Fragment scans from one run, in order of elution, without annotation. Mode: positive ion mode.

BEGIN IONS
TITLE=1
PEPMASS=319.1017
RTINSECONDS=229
108.0447 17
123.0450 17
171.0900 18
199.0852 31
211.0860 21
227.0822 57
255.0763 70
283.0710 100
284.0730 26
301.0822 34
END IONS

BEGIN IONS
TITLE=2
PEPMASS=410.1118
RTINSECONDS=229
274.0719 8
320.0659 15
330.0868 7
331.0742 9
346.0811 11
373.0795 55
374.0784 100
375.0788 27
391.0945 11
392.0890 32
END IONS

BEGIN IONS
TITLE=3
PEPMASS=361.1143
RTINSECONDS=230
72.0468 2
106.0638 13
134.0579 13
135.0305 3
153.0440 3
162.0542 100
163.0583 5
164.0591 4
180.0648 32
181.0672 4
END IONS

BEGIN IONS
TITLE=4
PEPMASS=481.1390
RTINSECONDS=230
427.0925 100
428.0958 26
429.0971 7
444.0762 4
445.1033 100
446.1073 26
447.1083 6
462.1340 4
463.1138 68
464.1201 19
END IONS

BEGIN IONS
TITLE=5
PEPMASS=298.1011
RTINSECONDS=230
92.0525 2
119.0485 2
120.0457 23
148.0389 100
149.0403 8
165.9815 2
166.0504 27
167.0579 3
END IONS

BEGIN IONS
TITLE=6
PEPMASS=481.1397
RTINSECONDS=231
427.0936 92
428.0948 27
429.1001 3
443.0778 2
445.1022 100
446.1078 28
447.1092 5
463.1147 60
464.1171 20
465.1194 4
END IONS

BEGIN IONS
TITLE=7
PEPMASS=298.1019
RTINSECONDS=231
92.0500 15
107.0482 5
120.0454 24
144.0459 4
148.0384 100
149.0436 8
166.0481 29
END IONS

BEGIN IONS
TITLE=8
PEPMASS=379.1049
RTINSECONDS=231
97.0289 4
271.0840 5
287.0806 5
299.0807 6
300.0881 5
315.0819 10
343.0720 100
344.0743 22
345.0825 10
361.0830 19
END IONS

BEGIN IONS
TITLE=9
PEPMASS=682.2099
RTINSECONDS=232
377.0710 9
391.0963 6
395.0904 9
409.0992 12
427.1141 40
428.1146 8
511.1348 18
529.1435 100
530.1481 33
531.1553 7
END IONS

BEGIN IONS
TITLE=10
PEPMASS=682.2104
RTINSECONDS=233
395.0855 12
409.1037 19
426.1098 7
427.1139 36
428.1194 14
511.1350 24
512.1471 8
529.1454 100
530.1508 33
531.1511 7
END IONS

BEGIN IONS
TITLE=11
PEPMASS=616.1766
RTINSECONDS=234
232.0588 26
540.0002 72
558.0236 39
562.1229 57
580.1356 100
581.1445 38
598.1464 83
599.1470 56
600.1544 50
601.1607 35
END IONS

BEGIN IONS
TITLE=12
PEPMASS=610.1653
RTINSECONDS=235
496.0914 28
524.0978 25
542.0978 30
556.1095 31
557.1145 28
574.1260 90
575.1253 37
592.1375 100
593.1383 40
594.1377 20
END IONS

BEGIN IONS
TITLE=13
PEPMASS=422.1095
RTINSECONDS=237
180.1065 2
209.0988 3
342.0868 3
358.0846 6
359.0847 2
386.0777 100
387.0805 21
388.0812 5
404.0865 46
405.0875 8
END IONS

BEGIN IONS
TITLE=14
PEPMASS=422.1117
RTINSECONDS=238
330.0880 3
342.0830 3
358.0814 7
384.0564 3
385.0584 1
386.0767 100
387.0786 22
388.0802 2
404.0872 38
405.0894 11
END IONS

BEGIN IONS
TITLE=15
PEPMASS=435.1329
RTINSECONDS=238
202.0857 2
284.0985 2
355.1076 3
371.1020 4
399.0973 100
400.1002 31
401.1017 3
416.1269 2
417.1094 30
418.1151 13
END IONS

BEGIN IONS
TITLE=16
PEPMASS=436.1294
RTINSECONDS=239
356.1065 3
371.1055 2
372.0970 5
399.0973 60
400.0936 100
401.0966 26
402.0988 5
417.1078 21
418.1035 39
419.1035 9
END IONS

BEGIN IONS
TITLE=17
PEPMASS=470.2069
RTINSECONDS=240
347.1308 8
359.1297 8
360.1395 8
361.1451 8
376.1359 9
377.1490 15
402.1447 19
420.1545 100
421.1550 20
438.1623 37
END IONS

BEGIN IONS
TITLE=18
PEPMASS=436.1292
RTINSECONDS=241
356.1029 5
372.1030 5
398.0783 3
399.0984 41
400.0934 100
401.0966 24
402.0965 6
417.1107 12
418.1037 44
419.1072 10
END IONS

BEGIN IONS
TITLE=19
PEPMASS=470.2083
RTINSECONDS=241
359.1339 22
377.1447 11
378.1510 13
392.1615 21
393.1640 12
402.1451 19
420.1559 100
421.1583 45
438.1652 27
439.1717 19
END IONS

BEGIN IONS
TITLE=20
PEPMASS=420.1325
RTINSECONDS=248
160.0405 8
178.0504 9
218.0381 6
357.0992 10
384.0952 100
385.0816 48
386.0836 10
402.1056 20
403.0883 13
404.0859 8
END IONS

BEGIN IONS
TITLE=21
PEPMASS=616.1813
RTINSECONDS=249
180.0690 33
208.1000 31
391.9749 31
413.9822 66
415.9659 39
432.8043 31
455.9856 49
477.9957 87
540.0009 100
558.0203 72
END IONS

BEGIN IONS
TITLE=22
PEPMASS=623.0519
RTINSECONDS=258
393.9720 11
413.9774 13
415.9736 11
455.9882 21
457.9851 7
475.9938 17
477.9897 33
540.0071 100
541.0126 9
558.0182 29
END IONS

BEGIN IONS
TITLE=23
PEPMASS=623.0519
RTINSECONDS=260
331.9522 11
393.9714 14
413.9787 9
415.9740 18
455.9873 17
475.9946 20
477.9895 32
540.0062 100
541.0112 9
558.0166 33
END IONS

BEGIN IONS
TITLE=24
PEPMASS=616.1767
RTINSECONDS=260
331.9512 16
415.9682 17
477.9937 27
540.0002 57
558.0161 30
578.1221 19
580.1385 100
581.1381 31
598.1440 35
599.1427 20
END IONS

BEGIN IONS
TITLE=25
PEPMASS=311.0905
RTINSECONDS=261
92.0491 57
108.0440 72
141.0523 13
154.0613 17
155.0681 7
156.0104 24
156.0766 100
173.0574 12
218.0220 7
245.1051 6
END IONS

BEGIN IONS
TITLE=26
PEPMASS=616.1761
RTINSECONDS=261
353.9507 22
470.1360 23
477.9920 43
540.0118 67
558.0180 41
562.1307 35
580.1342 100
581.1337 42
598.1447 95
599.1428 34
END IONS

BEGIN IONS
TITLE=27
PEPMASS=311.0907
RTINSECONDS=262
92.0494 69
93.0557 9
108.0443 76
141.0520 14
154.0609 14
155.0661 7
156.0109 27
156.0760 100
173.0591 12
245.1027 9
END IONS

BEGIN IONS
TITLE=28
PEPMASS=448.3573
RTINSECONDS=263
100.0757 7
119.0825 3
128.0687 11
161.1329 4
256.2157 3
273.2222 5
428.3146 4
430.3318 100
431.3332 39
432.3331 3
END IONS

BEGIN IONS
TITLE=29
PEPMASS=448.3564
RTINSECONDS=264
128.0706 15
256.2232 3
273.2194 4
274.2283 3
383.2912 3
428.3116 4
429.3258 3
430.3305 100
431.3367 38
432.3380 7
END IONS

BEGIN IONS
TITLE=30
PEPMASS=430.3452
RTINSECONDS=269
81.0358 15
100.0748 21
128.0704 100
139.0083 14
156.0752 16
161.1302 31
186.0163 15
255.2131 16
332.0661 15
412.3295 15
END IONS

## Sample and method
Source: Homo sapiens
MS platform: maXis
Material: feces
Clinical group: ulcerative colitis
Data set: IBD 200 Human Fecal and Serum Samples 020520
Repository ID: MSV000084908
